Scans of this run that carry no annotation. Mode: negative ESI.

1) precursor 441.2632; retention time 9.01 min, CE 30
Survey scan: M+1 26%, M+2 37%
```text
    [59.0138,98]
    [61.9882,100]
    [91.9143,57]
    [91.9192,64]
    [144.1212,39]
    [217.0028,77]
```

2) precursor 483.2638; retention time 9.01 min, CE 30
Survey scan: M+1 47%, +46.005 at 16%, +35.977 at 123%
```text
    [59.0138,13]
    [61.9883,14]
    [78.9190,5]
    [154.9473,100]
    [155.9468,12]
    [172.9579,13]
    [483.2630,9]
```

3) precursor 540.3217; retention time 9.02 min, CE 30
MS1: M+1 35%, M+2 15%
```text
    [59.0138,63]
    [61.9883,100]
    [389.2531,7]
    [478.3279,9]
    [479.3258,8]
```

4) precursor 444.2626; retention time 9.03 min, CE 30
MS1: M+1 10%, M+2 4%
```text
    [59.0139,100]
    [61.9882,32]
    [109.9073,16]
    [166.9749,15]
    [202.9879,24]
    [204.0668,15]
    [216.0130,17]
    [217.0021,35]
```

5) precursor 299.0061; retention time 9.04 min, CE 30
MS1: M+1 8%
```text
    [59.0138,57]
    [174.9923,24]
    [217.0028,100]
    [218.0062,9]
    [297.1530,7]
```

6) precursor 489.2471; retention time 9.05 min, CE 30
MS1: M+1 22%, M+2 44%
```text
    [82.9542,100]
    [84.9512,8]
```

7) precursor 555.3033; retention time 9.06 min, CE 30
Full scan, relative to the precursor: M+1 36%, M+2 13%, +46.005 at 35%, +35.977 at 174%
```text
    [59.0138,6]
    [61.9883,5]
    [208.9760,15]
    [210.9555,9]
    [226.9868,100]
    [227.9869,14]
    [244.9971,6]
    [447.2427,6]
    [465.2530,52]
    [466.2551,20]
    [467.2526,4]
    [555.3032,10]
```

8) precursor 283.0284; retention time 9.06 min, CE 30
```text
    [59.0138,54]
    [91.9157,6]
    [157.0358,6]
    [174.9925,5]
    [201.0254,100]
    [202.0271,20]
    [202.9875,17]
    [203.0238,6]
    [217.0027,8]
    [281.2488,17]
```

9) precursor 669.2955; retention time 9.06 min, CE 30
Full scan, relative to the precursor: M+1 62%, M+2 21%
```text
    [61.9883,5]
    [68.9957,35]
    [112.9856,100]
```

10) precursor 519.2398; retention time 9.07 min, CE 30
```text
    [68.9957,35]
    [112.9856,100]
```

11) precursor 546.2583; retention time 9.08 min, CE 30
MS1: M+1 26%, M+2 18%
```text
    [59.0138,20]
    [61.9883,100]
    [112.9856,5]
    [141.0169,18]
    [154.9473,18]
    [155.9469,7]
    [156.9432,7]
    [217.0031,4]
    [463.2775,10]
    [505.2869,5]
```

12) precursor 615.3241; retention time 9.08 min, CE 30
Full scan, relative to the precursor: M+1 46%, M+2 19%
```text
    [208.9762,12]
    [210.9555,6]
    [226.9868,100]
    [227.9869,16]
    [465.2531,54]
    [466.2548,19]
    [555.3030,27]
    [556.3047,14]
```

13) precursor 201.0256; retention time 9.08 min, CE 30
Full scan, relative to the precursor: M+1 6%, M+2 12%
```text
    [59.0138,100]
    [157.0356,7]
    [159.0147,5]
    [174.9922,6]
    [199.1704,4]
    [201.0254,19]
```

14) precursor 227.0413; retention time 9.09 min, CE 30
```text
    [59.0138,100]
    [167.0202,4]
```

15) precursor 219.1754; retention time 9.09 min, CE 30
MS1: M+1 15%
```text
    [59.0138,100]
    [60.0172,13]
    [61.9883,7]
    [174.9923,39]
    [175.9958,12]
    [178.9854,7]
    [217.0029,18]
    [219.1752,90]
```

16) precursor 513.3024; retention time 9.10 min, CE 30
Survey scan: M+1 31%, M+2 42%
```text
    [59.0138,32]
    [61.9883,100]
```

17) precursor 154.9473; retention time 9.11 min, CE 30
```text
    [59.0138,100]
    [154.9473,43]
```

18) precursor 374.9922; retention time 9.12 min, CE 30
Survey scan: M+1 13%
```text
    [59.0138,33]
    [174.9924,20]
    [217.0029,100]
    [218.0064,7]
    [226.9869,5]
    [314.8738,5]
```

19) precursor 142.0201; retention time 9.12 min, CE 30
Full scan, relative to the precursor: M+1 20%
```text
    [59.0138,100]
```

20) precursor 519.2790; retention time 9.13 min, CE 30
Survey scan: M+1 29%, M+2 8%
```text
    [68.9957,37]
    [112.9856,100]
```

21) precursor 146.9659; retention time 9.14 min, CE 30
```text
    [61.9883,100]
```

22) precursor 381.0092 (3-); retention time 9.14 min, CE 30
```text
    [174.9926,6]
    [217.0029,100]
    [218.0062,8]
    [283.2645,6]
    [299.0060,4]
```

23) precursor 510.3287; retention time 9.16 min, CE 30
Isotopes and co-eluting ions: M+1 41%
```text
    [59.0138,88]
    [60.0172,6]
    [61.9883,100]
    [406.2885,5]
```

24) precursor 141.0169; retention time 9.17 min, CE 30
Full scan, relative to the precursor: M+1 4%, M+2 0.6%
```text
    [59.0138,100]
```

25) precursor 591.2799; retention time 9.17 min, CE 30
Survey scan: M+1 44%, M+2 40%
```text
    [59.0137,8]
    [61.9883,24]
    [68.9957,40]
    [112.9856,100]
    [185.1185,5]
    [226.9870,23]
    [465.2531,14]
    [555.3026,8]
    [556.3069,5]
```

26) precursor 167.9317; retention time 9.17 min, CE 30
```text
    [61.9883,73]
    [76.9700,28]
    [82.9541,100]
    [84.9512,12]
    [94.9806,12]
    [125.0971,24]
    [149.0095,24]
    [150.9886,12]
    [153.0066,7]
    [166.0508,9]
```

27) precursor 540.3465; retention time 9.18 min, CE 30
```text
    [59.0138,64]
    [61.9883,100]
    [389.2531,6]
    [478.3283,8]
    [479.3253,7]
```

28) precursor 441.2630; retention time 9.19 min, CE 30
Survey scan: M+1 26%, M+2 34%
```text
    [59.0136,94]
    [61.9882,74]
    [91.9164,72]
    [96.0914,29]
    [147.1895,34]
    [217.0033,100]
    [293.2453,32]
    [411.0734,35]
    [426.1937,38]
```

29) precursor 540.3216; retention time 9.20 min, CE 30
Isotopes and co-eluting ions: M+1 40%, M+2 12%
```text
    [59.0138,63]
    [61.9883,100]
    [389.2535,5]
    [478.3283,8]
    [479.3257,8]
```

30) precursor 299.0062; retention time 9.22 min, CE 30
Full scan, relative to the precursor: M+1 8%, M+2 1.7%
```text
    [59.0138,58]
    [174.9923,22]
    [217.0028,100]
    [218.0062,8]
    [297.1528,6]
```

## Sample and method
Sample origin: Homo sapiens
Mass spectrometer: Thermo Q Exactive Orbitrap
Sample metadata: clinical group: healthy control; treatment: ayahuasca; material: blood serum; chromatography: Reversed phase; ACQUITY UPLC BEH C18 (50 x 2.1 mm, 1.7 µm); sample source: Blood serum
Dataset: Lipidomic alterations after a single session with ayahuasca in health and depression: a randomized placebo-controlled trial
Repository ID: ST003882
